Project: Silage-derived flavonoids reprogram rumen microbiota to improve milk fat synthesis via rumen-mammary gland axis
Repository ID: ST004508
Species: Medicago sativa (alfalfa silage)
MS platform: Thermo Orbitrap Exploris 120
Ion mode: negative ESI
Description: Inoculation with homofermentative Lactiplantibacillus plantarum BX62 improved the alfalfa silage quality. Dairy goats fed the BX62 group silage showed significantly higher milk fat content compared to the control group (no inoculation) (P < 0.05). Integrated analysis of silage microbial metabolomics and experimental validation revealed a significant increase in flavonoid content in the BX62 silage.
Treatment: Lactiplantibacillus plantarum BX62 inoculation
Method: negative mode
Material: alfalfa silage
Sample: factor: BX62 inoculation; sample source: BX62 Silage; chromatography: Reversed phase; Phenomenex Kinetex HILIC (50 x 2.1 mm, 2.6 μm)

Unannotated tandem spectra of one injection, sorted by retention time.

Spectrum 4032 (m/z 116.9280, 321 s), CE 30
> 73.0292 1
> 99.9254 3
> 116.9280 100

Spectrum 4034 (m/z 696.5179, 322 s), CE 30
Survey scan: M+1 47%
> 78.9587 28
> 152.9952 50
> 164.0710 10
> 277.2161 11
> 279.2317 100
> 280.2351 39
> 281.2470 19
> 283.2629 5
> 415.2235 24
> 416.2271 14
> 417.2376 6
> 424.2842 26
> 425.2868 6
> 433.2341 9

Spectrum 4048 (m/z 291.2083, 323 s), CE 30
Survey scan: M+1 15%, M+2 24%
> 79.9573 100
> 96.9598 68
> 211.1342 30
> 253.1199 31
> 273.0127 41

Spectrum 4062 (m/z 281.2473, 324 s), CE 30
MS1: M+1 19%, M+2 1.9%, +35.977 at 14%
> 281.1656 1
> 281.2474 100
> 281.3104 1
> 281.3289 1

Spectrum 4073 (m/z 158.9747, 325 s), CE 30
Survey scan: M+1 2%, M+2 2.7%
> 100.9332 100
> 101.9333 7
> 158.9748 3

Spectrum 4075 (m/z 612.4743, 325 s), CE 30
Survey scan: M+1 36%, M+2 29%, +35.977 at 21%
> 80.9642 8
> 96.9600 20
> 255.2322 29
> 265.2166 15
> 269.1321 12
> 277.2187 8
> 281.2500 18
> 322.2730 14
> 334.2769 11
> 489.2601 15
> 569.2222 9
> 576.4960 66
> 577.5011 13
> 612.4762 100

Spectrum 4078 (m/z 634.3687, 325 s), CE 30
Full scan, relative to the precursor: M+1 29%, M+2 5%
> 96.9597 100
> 98.9555 4
> 255.2316 2
> 495.2250 17
> 496.2278 9
> 497.2281 2
> 634.3677 92

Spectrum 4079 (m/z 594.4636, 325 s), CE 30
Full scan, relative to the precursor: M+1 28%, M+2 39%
> 94.1051 14
> 96.9600 56
> 180.9041 14
> 247.1360 25
> 277.2161 16
> 279.2317 45
> 281.2477 19
> 295.2281 17
> 297.2421 78
> 299.2583 25
> 313.2384 100
> 314.2400 30
> 315.2523 43
> 534.4885 17

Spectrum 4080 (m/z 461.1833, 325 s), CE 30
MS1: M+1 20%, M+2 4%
> 96.9597 7
> 134.0369 1
> 161.0242 1
> 168.0056 1
> 179.0337 1
> 206.9418 1
> 256.9971 1
> 373.2462 1
> 391.2591 2
> 461.1828 100

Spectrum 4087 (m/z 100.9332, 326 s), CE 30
> 99.9255 3
> 100.9332 100

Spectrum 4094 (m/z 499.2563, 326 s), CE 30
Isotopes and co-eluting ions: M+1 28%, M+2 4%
> 55.4739 5
> 96.9597 4
> 499.2563 100

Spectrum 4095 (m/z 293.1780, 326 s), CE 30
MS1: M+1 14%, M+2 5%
> 96.9597 24
> 293.1776 100
